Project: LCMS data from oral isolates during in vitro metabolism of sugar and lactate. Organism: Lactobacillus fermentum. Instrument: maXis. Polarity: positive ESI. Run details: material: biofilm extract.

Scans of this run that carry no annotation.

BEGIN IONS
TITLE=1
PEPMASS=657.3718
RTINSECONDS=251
135.0079 8
275.9245 6
308.9472 7
311.1268 8
335.2292 4
345.0953 5
364.9982 5
376.8993 4
389.8515 4
393.9607 8
410.4879 5
441.4949 5
467.4575 6
490.9022 6
499.5738 7
509.5201 6
513.4088 4
524.0286 5
526.6514 6
535.9866 5
541.0020 6
549.0071 6
557.1743 7
567.0641 7
567.3248 5
642.0977 5
654.3800 4
657.3655 100
END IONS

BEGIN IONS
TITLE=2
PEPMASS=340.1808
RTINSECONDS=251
131.0257 9
173.9739 12
181.0371 11
193.9964 11
195.0623 10
201.9458 12
203.9701 14
207.0456 10
211.9685 11
226.0566 10
240.9501 14
243.2353 10
248.0544 11
253.0695 10
256.9211 12
259.9445 14
269.0325 13
275.1152 11
284.0430 12
297.2403 14
310.0500 12
315.2157 13
316.0855 12
317.0876 10
319.0468 14
338.1030 12
338.1543 16
340.1762 100
END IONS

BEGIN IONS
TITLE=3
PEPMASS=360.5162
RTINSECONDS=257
140.9500 80
164.9332 78
170.9344 73
171.0567 65
187.0631 64
188.1041 73
196.0140 74
197.0826 88
207.0999 61
211.1463 68
218.8704 63
221.9550 100
229.1249 59
259.0852 62
271.1485 81
271.9192 62
292.8850 74
300.9781 70
302.0148 62
313.1961 79
325.6677 59
327.6820 69
344.0903 89
347.1612 73
347.9886 67
351.2073 68
351.7036 61
356.9782 59
END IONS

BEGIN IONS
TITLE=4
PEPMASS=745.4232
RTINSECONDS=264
170.9240 8
244.0211 5
325.1256 8
387.4738 9
402.4712 8
443.0099 11
460.9399 9
493.1225 7
515.7924 11
556.0567 11
567.9885 10
575.6790 7
607.0123 7
613.5167 7
621.4440 7
622.0361 13
624.0215 7
637.9991 8
644.0002 5
644.0557 10
646.0219 5
651.9791 8
657.9535 9
662.4380 9
686.9189 7
705.9877 8
722.9900 5
745.4141 100
END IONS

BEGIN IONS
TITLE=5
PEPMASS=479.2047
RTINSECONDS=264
107.9660 21
173.0799 19
195.0567 22
226.1045 28
282.9506 24
307.9754 29
309.1255 21
313.2013 21
334.0750 19
334.9814 19
340.9045 19
346.1423 27
347.0463 19
355.8136 21
376.9417 19
395.9896 33
397.9325 19
400.0553 20
411.9811 21
428.2318 100
428.7290 24
435.9425 27
437.4521 29
457.1706 21
459.1258 22
462.9760 22
476.1905 50
476.6927 25
END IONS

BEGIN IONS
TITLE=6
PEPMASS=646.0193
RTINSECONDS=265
165.0892 3
182.9460 3
223.0951 3
287.9977 4
290.1056 3
327.2247 4
335.1417 3
365.9911 4
390.9445 3
398.4885 4
401.1109 3
404.1178 3
417.4402 4
428.0173 3
496.9261 3
501.9429 3
512.9398 3
513.0795 3
521.8804 3
565.0753 4
567.5048 3
570.1866 3
602.0311 3
622.0182 4
633.9590 3
641.8152 3
644.0097 100
646.0166 10
END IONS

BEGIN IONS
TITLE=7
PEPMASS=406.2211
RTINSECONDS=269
116.0506 14
156.9829 9
161.0625 10
163.9252 8
166.0919 7
188.9268 6
201.1235 8
208.9628 8
210.9179 7
215.9273 7
243.1204 6
256.9753 8
270.9847 6
274.1850 10
310.0534 8
312.9758 7
313.0287 7
315.2191 6
317.0414 7
330.9037 7
361.0242 8
362.6975 7
367.0998 6
381.6897 8
382.9933 7
395.2256 8
396.2232 6
406.2170 100
END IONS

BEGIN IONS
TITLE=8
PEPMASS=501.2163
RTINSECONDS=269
134.0038 8
237.9812 13
268.9606 10
277.9446 8
302.9146 13
302.9874 9
312.9653 9
320.9869 9
361.0545 9
364.9638 10
368.9630 9
380.9319 11
404.4938 12
410.9596 12
416.2455 11
419.4838 11
428.7545 13
431.0281 9
434.9207 9
450.2419 23
450.7426 18
451.2416 11
459.7400 9
461.2176 9
471.1434 11
498.1946 11
498.7130 13
501.2144 100
END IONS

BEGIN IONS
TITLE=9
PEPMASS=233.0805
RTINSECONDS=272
105.0311 8
107.0848 7
121.9663 7
128.9337 8
128.9856 10
129.9662 7
135.0818 8
150.1324 9
152.0208 7
157.0154 10
169.0221 13
171.1035 9
172.1124 12
182.9513 9
190.9620 11
191.9423 8
191.9864 11
193.9945 11
195.1011 8
195.1401 7
206.0359 7
207.0541 7
207.9887 10
212.0089 9
215.1292 19
216.9520 11
224.0145 7
233.0767 100
END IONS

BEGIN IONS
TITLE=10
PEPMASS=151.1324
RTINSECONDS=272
86.8858 7
91.0548 7
103.0560 5
106.0657 8
108.0830 6
110.0166 7
118.0638 7
120.0801 7
121.0909 6
122.0952 8
132.0070 7
133.0081 7
134.0961 22
135.1033 100
136.1077 19
137.1110 7
142.9821 6
148.9666 6
149.0584 6
151.1318 29
END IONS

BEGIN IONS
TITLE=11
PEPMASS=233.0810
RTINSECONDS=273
112.9881 8
113.9569 11
128.9811 10
144.9785 12
145.0504 10
145.1151 5
145.9795 10
149.0127 5
150.9357 12
153.9581 8
161.0964 8
161.1343 7
168.9289 7
186.9460 14
187.0331 7
189.0061 8
190.9592 7
193.9940 8
200.0637 12
202.1239 11
205.0287 6
206.9653 11
209.9507 9
209.9998 7
212.1393 7
215.1325 13
231.0932 7
233.0774 100
END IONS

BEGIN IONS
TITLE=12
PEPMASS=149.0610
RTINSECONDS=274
90.9769 3
104.0503 7
105.0332 5
106.0022 4
107.0106 6
108.9712 5
119.0715 5
119.9570 6
120.0812 9
121.0668 5
121.0887 6
128.0236 7
132.0015 17
134.0958 28
135.1050 100
135.1698 3
147.0297 4
149.0589 6
END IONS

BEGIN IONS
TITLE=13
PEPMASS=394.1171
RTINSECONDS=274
144.0761 54
145.0887 43
154.0603 47
156.0816 38
163.1032 38
172.0759 100
173.0432 41
180.9112 37
184.9487 41
211.9075 39
218.0804 74
229.0737 40
254.9153 40
258.0790 47
259.1076 48
268.9605 43
270.9748 48
301.0920 38
306.9759 46
311.9345 39
318.0929 57
327.8873 42
343.0758 53
348.1069 38
349.0022 48
358.0054 40
360.0039 51
391.2081 48
END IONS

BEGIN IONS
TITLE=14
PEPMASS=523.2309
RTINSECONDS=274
166.0828 14
189.0390 13
234.0646 11
243.1203 12
277.0064 15
294.9799 13
327.1346 12
337.2690 12
388.0262 15
394.8972 13
403.1501 12
440.1701 11
458.7377 19
459.0617 12
459.2237 11
463.2585 20
464.1199 12
472.2581 25
472.7517 10
481.2098 15
483.2376 17
507.5003 11
511.4398 14
520.2277 14
520.2765 14
520.7153 26
520.7278 16
523.2247 100
END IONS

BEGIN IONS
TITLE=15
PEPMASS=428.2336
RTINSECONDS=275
133.0862 17
134.9963 8
150.0519 8
177.1116 7
229.0785 7
232.9273 8
252.1110 9
276.9767 8
292.9123 7
295.1920 7
323.2301 8
328.1217 8
338.0005 8
338.8462 8
365.1882 7
367.2067 7
377.0035 8
378.6941 8
392.0905 8
395.7362 8
403.2381 8
405.0265 8
417.7411 9
425.2291 12
426.1295 9
426.2323 9
426.7172 10
428.2287 100
END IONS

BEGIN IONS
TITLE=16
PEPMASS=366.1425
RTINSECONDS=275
116.0544 9
128.1417 10
129.1485 9
150.9822 9
152.8095 9
153.0876 9
157.9069 9
161.0914 8
165.9777 7
172.1121 16
179.0690 11
191.9920 14
193.0191 8
205.0943 8
244.1269 9
247.0930 8
248.1139 8
250.0361 7
259.0019 17
267.9759 9
270.0421 9
310.9372 8
314.9471 9
316.1137 9
334.1016 15
340.2214 9
341.9084 8
366.1396 100
END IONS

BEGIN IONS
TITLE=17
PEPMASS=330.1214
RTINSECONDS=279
116.0556 21
119.9700 12
139.0074 12
139.9970 11
166.9868 10
168.9392 11
172.1080 13
172.9698 15
174.0394 8
174.0893 15
176.0537 9
190.9839 9
197.1133 13
199.1442 11
203.0387 11
214.1091 13
230.1049 9
230.9903 10
254.0675 12
267.7347 8
270.0681 12
271.1124 12
280.0654 18
285.1171 12
290.0750 12
313.2117 12
315.3073 10
330.1189 100
END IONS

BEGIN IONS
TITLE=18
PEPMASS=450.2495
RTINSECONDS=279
177.1089 14
213.9519 6
219.1030 7
232.1290 7
238.0578 9
246.9146 8
254.1532 8
260.0855 7
265.0063 7
272.0011 10
273.9576 6
287.9266 7
320.0178 8
329.1317 8
359.2453 6
360.2476 8
365.0930 6
375.8488 8
383.0010 6
390.3936 7
425.2301 5
428.3095 8
431.0817 7
439.2452 8
440.2285 7
447.2336 6
447.7338 15
450.2447 100
END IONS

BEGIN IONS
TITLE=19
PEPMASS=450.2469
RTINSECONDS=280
142.0366 11
197.1273 9
202.9679 11
228.9804 9
236.9998 8
256.9714 10
265.1004 11
293.0042 12
341.2500 11
343.9833 9
350.0037 11
353.1906 12
354.8982 9
361.0848 14
371.8548 9
383.2077 11
395.2256 8
402.8922 9
404.0218 10
417.2247 9
426.2363 9
427.9102 9
428.3138 11
439.2462 10
447.2380 9
447.7390 10
448.1982 10
450.2413 100
END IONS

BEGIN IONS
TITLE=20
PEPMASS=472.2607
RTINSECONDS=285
135.0055 6
166.0879 7
174.0683 7
207.0827 9
232.1260 7
233.0699 8
251.0534 7
254.1320 7
278.8777 6
293.1506 8
312.9265 6
323.2263 5
365.9833 6
414.9593 5
420.9564 7
421.7694 6
424.1966 9
439.2394 9
450.0917 8
450.2424 6
461.2638 14
461.7794 13
462.2695 6
462.4021 6
469.7231 6
469.7716 9
470.2397 7
472.2554 100
END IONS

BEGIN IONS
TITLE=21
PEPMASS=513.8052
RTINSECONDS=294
117.9320 44
218.0791 39
273.1217 41
276.9238 33
282.0641 40
302.0944 37
303.1364 50
304.8958 46
327.9271 43
342.1476 32
355.0294 35
383.2701 53
407.1320 43
429.4308 51
442.8340 42
443.1901 38
451.2115 37
452.0955 46
453.1921 34
455.9969 41
456.2349 34
473.0115 32
473.2799 34
491.7623 54
505.2809 100
505.7893 52
508.9676 34
512.1964 34
END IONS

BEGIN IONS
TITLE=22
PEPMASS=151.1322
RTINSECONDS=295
105.0598 3
107.0745 4
117.0562 5
120.0800 3
121.0866 4
125.1073 4
134.0973 24
135.0079 3
135.1036 100
136.1067 15
151.1301 24
END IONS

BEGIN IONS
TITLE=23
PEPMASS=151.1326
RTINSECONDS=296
94.0723 4
95.0729 4
105.0312 5
107.0498 4
107.0704 11
107.9598 6
110.9769 6
119.0737 4
120.0821 19
122.9750 4
128.9834 5
130.9983 5
132.0122 6
133.0128 6
134.0949 46
135.1045 100
136.1060 17
137.1087 5
148.9351 2
149.1197 4
151.1311 43
END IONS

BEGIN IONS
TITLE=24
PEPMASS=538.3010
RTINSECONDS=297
100.0239 55
135.0842 53
144.0717 53
155.0143 52
177.1116 55
188.0998 67
267.1164 55
292.9667 59
301.9871 64
314.9789 56
322.1718 54
336.0130 52
374.9775 52
405.9481 49
414.1652 47
432.0286 54
452.1970 52
492.1727 51
505.2969 57
509.8973 60
514.2747 58
526.7015 70
527.8097 66
535.2886 89
535.7799 100
535.8193 54
536.2983 60
536.3320 58
END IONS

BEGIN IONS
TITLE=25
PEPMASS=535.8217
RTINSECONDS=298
133.0856 58
144.0789 53
175.0201 50
189.1375 41
210.1181 96
218.1026 60
226.9491 43
232.1291 45
277.1059 42
307.9928 45
337.0535 53
340.2250 43
349.1962 53
351.1775 53
352.0545 65
364.9676 46
376.0304 50
382.9233 45
403.2620 52
420.9198 45
424.0573 44
441.9549 46
445.0227 59
470.9664 54
489.4348 46
489.9809 45
527.3091 50
535.8215 100
END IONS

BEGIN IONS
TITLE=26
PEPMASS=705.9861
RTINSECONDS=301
184.0703 13
248.0074 13
308.9787 12
348.9622 12
354.9808 13
363.1148 12
393.1435 10
396.9686 10
417.1151 10
453.9255 10
480.5250 11
492.4424 12
498.8891 14
503.9292 12
516.9231 12
538.3760 11
544.6001 10
555.5924 12
573.3657 10
584.3737 10
593.8363 10
603.9324 12
622.0328 15
644.0128 100
645.0144 17
665.2791 10
672.9856 13
675.2953 10
END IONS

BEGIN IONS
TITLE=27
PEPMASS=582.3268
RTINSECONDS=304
144.0766 15
166.0854 13
212.9809 9
219.0619 9
239.1432 12
260.9723 10
284.1269 11
309.0451 11
323.9927 9
326.8936 10
329.9412 9
342.0594 12
389.1288 10
391.2437 9
421.4224 12
425.9859 9
435.9176 10
438.9937 13
441.2984 9
443.2236 9
490.8543 13
515.6569 9
522.4671 10
558.0061 10
571.3292 16
579.8354 18
580.3246 11
582.3224 100
END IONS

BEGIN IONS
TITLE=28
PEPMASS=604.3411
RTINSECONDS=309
211.9743 20
241.0058 20
300.9196 20
303.9584 21
325.1294 24
353.0974 23
355.9903 20
379.1631 20
379.9696 20
383.6834 27
396.4533 24
402.8828 21
419.9164 19
450.6877 21
466.4556 26
477.5762 21
487.9789 26
490.8847 19
516.0004 19
524.2748 20
549.3851 19
555.5410 27
557.5034 27
562.6607 28
581.5820 21
601.8482 23
602.3489 24
604.3340 100
END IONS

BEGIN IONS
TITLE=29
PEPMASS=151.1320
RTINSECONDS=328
90.9049 3
93.0656 4
94.0647 2
97.9922 3
104.0058 4
105.0333 4
106.0679 5
107.0718 4
108.0716 4
108.0881 4
109.1147 3
120.0799 9
132.0040 5
133.9118 4
134.0965 53
135.1043 100
136.1082 21
137.8462 2
151.1304 28
END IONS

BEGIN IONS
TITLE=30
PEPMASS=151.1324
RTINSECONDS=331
105.0679 3
107.0774 4
110.0104 3
110.9748 3
116.9335 3
120.0786 21
121.0888 4
122.0235 4
122.1005 3
131.0029 3
132.0041 7
133.0089 4
134.0969 30
134.9455 3
135.1039 100
135.1404 4
136.1098 9
137.1530 2
151.1311 29
END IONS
